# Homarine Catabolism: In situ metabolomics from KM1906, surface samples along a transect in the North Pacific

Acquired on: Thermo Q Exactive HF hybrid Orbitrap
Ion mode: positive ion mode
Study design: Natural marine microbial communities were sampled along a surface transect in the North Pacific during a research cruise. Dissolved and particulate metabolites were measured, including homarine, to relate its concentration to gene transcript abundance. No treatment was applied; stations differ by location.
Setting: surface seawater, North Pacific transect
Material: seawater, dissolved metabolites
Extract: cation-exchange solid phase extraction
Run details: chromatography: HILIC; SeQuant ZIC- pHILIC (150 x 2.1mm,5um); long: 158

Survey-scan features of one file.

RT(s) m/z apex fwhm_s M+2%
156 181.097 1.7e4 18 -
156 176.071 1.7e4 11 -
156 181.061 1.6e4 16 -
157 360.248 7.3e4 39 -
157 163.039 5.0e4 17 -
157 358.236 3.6e4 29 -
157 382.961 2.7e4 13 -
157 171.102 2.3e4 43 -
157 128.144 2.2e4 83 -
157 153.091 2.1e4 95 -
157 406.037 2.0e4 12 -
157 104.107 1.6e4 5 -
157 170.154 1.5e4 12 -
157 192.096 7.1e4 43 -
157 244.002 5.6e4 16 -
157 91.051 3.2e4 69 -
157 355.369 2.8e4 28 -
157 356.280 2.1e4 10 -
157 136.102 2.0e4 10 -
157 183.113 1.6e4 16 -
158 174.066 4.0e4 35 -
158 191.053 3.0e4 62 -
159 286.117 6.3e4 105 -
159 208.181 2.7e4 32 -
159 200.128 2.0e4 13 -
159 123.041 1.8e4 9 -
160 84.056 6.2e4 17 -
160 153.066 2.5e4 19 -
160 384.146 2.1e4 5 -
160 229.061 1.9e4 18 -
160 251.985 1.8e4 26 -
160 288.254 1.7e4 9 -
160 213.093 1.6e4 8 -
161 149.071 1.8e4 8 -
161 141.983 1.5e4 14 -
162 97.051 3.1e4 19 -
162 263.082 2.1e4 17 -
162 169.097 1.9e4 9 -
163 339.088 2.4e4 39 -
163 78.034 1.9e4 22 -
163 136.112 1.7e4 9 -
163 416.374 1.7e4 12 -
163 140.082 1.6e4 17 -
163 709.515 1.5e4 19 -
164 147.080 2.9e4 30 -
165 109.076 3.3e4 31 -
165 131.090 3.2e4 41 -
165 213.160 2.3e4 10 -
165 227.313 2.3e4 25 -
165 84.045 1.8e4 12 -
166 138.066 3.6e4 74 -
166 124.097 2.9e4 22 -
166 218.212 2.5e4 37 -
166 218.937 2.3e4 5 -
166 142.004 2.0e4 21 -
166 198.113 1.8e4 23 -
166 253.061 1.6e4 7 -
166 191.082 1.5e4 11 -
167 438.379 2.1e4 26 -
167 346.025 1.9e4 17 -
168 155.045 3.9e4 23 -
168 98.043 3.4e4 11 -
168 288.113 2.8e4 67 -
168 111.081 1.8e4 10 -
168 428.276 1.7e4 13 -
168 115.050 1.7e4 13 -
168 136.062 1.5e4 9 -
169 84.058 3.1e4 49 -
169 71.050 1.6e4 8 -
169 196.081 1.9e4 15 -
169 141.091 1.6e4 7 -
169 297.041 1.6e4 5 -
170 137.035 3.2e4 15 -
170 98.049 2.2e4 19 -
170 333.043 2.1e4 11 -
171 155.107 1.7e4 14 -
172 361.253 2.0e4 5 -
172 208.170 2.0e4 28 -
172 210.113 1.9e4 21 -
172 172.039 1.5e4 10 -
172 160.023 1.5e4 22 -
172 152.034 1.5e4 12 -
173 70.049 2.2e4 14 -
173 399.891 1.9e4 32 -
174 401.888 2.0e4 23 -
174 167.082 1.7e4 24 -
174 165.139 1.6e4 7 -
174 399.347 1.6e4 21 -
175 318.028 3.4e4 130 -
175 193.095 2.5e4 32 -
175 182.118 2.1e4 13 -
175 204.066 1.7e4 46 -
176 170.118 4.5e4 38 -
176 396.916 3.4e4 39 -
176 322.910 2.1e4 33 -
176 158.096 1.9e4 10 -
176 198.149 1.9e4 45 -
176 552.872 1.9e4 32 -
176 460.270 1.8e4 22 -
176 302.306 1.7e4 27 -
